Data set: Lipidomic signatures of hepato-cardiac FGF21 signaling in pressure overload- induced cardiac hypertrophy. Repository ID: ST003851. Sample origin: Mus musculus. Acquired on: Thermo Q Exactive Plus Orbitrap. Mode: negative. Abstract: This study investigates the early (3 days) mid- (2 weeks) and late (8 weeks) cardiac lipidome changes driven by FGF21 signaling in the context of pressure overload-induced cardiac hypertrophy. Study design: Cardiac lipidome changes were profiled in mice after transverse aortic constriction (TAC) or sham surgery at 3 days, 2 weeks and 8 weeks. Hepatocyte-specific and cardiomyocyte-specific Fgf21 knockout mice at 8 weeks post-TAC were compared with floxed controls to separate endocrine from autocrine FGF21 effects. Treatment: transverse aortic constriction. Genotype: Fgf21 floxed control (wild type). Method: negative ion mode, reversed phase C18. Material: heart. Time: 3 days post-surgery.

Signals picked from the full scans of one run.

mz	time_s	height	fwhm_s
419.033	585	1.1e5	37
212.997	585	9.8e4	14
358.996	585	7.5e4	70
333.019	585	9.3e4	43
347.014	585	7.2e4	38
320.998	585	6.3e4	41
944.570	586	1.7e5	13
725.533	586	1.6e5	14
834.605	586	1.3e5	13
337.030	586	1.2e5	32
202.939	586	7.4e4	45
445.012	586	7.3e4	68
433.049	586	7.3e4	65
207.004	586	6.9e4	63
615.046	586	6.8e4	57
344.998	586	6.3e4	15
978.524	586	2.3e5	15
340.860	586	1.6e5	16
273.017	586	1.3e5	32
305.023	586	9.9e4	66
771.574	586	9.9e4	6
180.972	586	7.8e4	25
605.044	586	6.1e4	48
187.977	587	1.1e5	24
156.894	587	7.8e4	33
185.002	587	7.7e4	27
287.013	587	7.2e4	39
595.040	587	6.2e4	35
499.041	587	6.1e4	37
269.002	588	6.2e4	21
525.056	588	5.9e4	41
770.573	588	1.7e5	13
241.010	588	1.7e5	36
778.541	588	1.3e5	13
945.573	588	1.2e5	15
865.453	588	1.2e5	13
415.022	588	1.1e5	36
899.584	588	8.6e4	15
643.041	588	7.3e4	98
195.007	588	6.8e4	37
373.011	589	1.5e5	35
351.009	589	1.4e5	41
343.853	589	1.1e5	24
202.993	589	1.0e5	42
487.021	589	1.0e5	39
357.000	589	9.7e4	29
401.006	589	8.9e4	68
865.607	589	7.6e4	13
363.010	589	7.6e4	31
240.990	589	7.4e4	72
313.012	589	6.3e4	69
851.565	589	6.2e4	30
379.021	589	6.0e4	16
173.925	590	1.3e5	24
212.997	590	9.8e4	7
820.564	590	9.2e4	14
497.025	590	9.1e4	66
483.009	590	9.1e4	67
353.025	590	8.8e4	65
429.037	590	8.7e4	104
800.561	590	7.9e4	8
224.995	590	7.5e4	21
697.050	590	7.1e4	23
597.056	590	6.5e4	149
233.004	590	1.5e5	305
230.988	590	8.7e4	8
537.018	590	8.3e4	70
271.001	590	6.0e4	65
858.616	591	1.2e5	15
283.001	591	1.2e5	32
183.006	591	7.5e4	67
359.014	591	6.6e4	16
529.031	591	1.1e5	68
479.034	591	8.7e4	64
279.006	591	5.9e4	33
170.986	592	1.7e5	126
898.581	592	1.3e5	15
206.972	592	9.9e4	27
214.993	592	9.5e4	38
583.040	592	8.9e4	153
301.012	592	8.4e4	31
397.031	592	8.0e4	44
178.977	592	7.3e4	23
847.583	592	6.5e4	15
447.028	593	1.1e5	62
171.006	593	6.5e4	69
629.025	593	6.0e4	68
206.988	593	1.0e5	29
222.884	593	9.1e4	4
629.062	593	5.9e4	39
341.858	594	2.6e5	23
365.025	594	8.1e4	35
403.002	594	6.2e4	29
230.988	595	8.7e4	4
314.861	595	7.5e4	12
433.012	596	1.1e5	41
212.997	596	9.3e4	3
219.004	596	5.9e4	50
737.533	596	2.1e5	11
332.827	596	7.3e4	7
397.011	596	6.8e4	63
531.027	597	6.2e4	63
525.019	597	5.9e4	36
215.845	598	8.9e4	9
284.997	598	7.5e4	104
173.002	598	6.1e4	32
230.988	598	8.3e4	16
750.546	600	1.6e5	13
427.021	600	7.1e4	39
255.006	600	6.6e4	33
395.015	600	6.1e4	36
1063.401	600	5.9e4	24
593.044	600	8.8e4	32
212.997	600	8.5e4	6
477.018	600	7.5e4	32
298.996	600	7.3e4	275
906.444	600	6.5e4	4
243.008	600	6.2e4	13
339.009	601	1.1e5	26
983.456	601	7.9e4	6
535.022	601	7.4e4	55
399.010	601	7.2e4	50
559.022	601	6.9e4	54
481.333	601	6.7e4	20
675.047	601	6.6e4	43
608.527	601	1.4e5	8
569.024	601	7.2e4	64
895.618	601	6.5e4	10
349.014	602	8.5e4	23
523.023	602	6.2e4	25
245.004	603	9.5e4	9
381.020	603	8.2e4	34
565.012	603	8.2e4	37
603.048	603	7.2e4	69
503.016	603	6.8e4	86
597.019	603	6.8e4	38
477.038	603	6.7e4	22
912.432	604	9.1e4	11
305.003	604	7.9e4	57
549.038	604	5.9e4	45
894.615	605	2.0e5	17
317.006	605	7.5e4	38
481.030	605	7.3e4	27
471.009	605	7.1e4	99
599.035	605	7.0e4	34
212.997	605	6.5e4	5
411.010	605	6.2e4	4
715.041	605	6.1e4	8
869.473	605	1.9e5	10
495.029	605	9.1e4	20
581.024	605	6.7e4	9
909.432	605	6.4e4	9
763.550	606	1.2e5	10
910.432	606	9.2e4	10
563.016	606	7.2e4	51
541.051	606	6.7e4	6
222.884	606	6.6e4	4
735.067	606	6.3e4	8
609.039	606	8.1e4	47
299.016	606	7.2e4	8
331.023	606	6.8e4	10
567.028	606	6.5e4	57
896.498	606	6.1e4	15
593.025	606	5.9e4	33
157.900	607	9.0e4	19
842.465	607	8.6e4	11
559.041	607	6.7e4	78
256.985	607	6.2e4	27
443.016	608	7.6e4	22
693.038	608	6.9e4	57
607.023	608	6.6e4	26
234.983	608	6.4e4	226
762.546	608	2.2e5	11
335.014	608	9.5e4	30
653.045	608	7.7e4	86
627.029	608	7.2e4	47
591.048	608	6.7e4	32
557.026	608	6.5e4	94
217.009	608	6.0e4	35
295.001	609	8.5e4	55
267.010	609	7.1e4	10
613.051	609	6.7e4	13
601.051	609	6.1e4	17
911.433	609	6.0e4	9
525.019	609	5.9e4	179
220.887	610	2.4e5	4
801.565	610	1.3e5	12
449.007	610	8.0e4	9
193.086	610	6.8e4	51
641.045	610	6.0e4	84
810.567	610	7.7e4	10
575.053	610	6.2e4	36
467.034	610	6.1e4	67
892.482	611	2.3e5	8
585.019	611	6.4e4	34
795.565	612	1.8e5	12
561.037	612	9.8e4	19
331.003	612	7.6e4	68
595.023	612	7.0e4	50
631.042	612	6.2e4	28
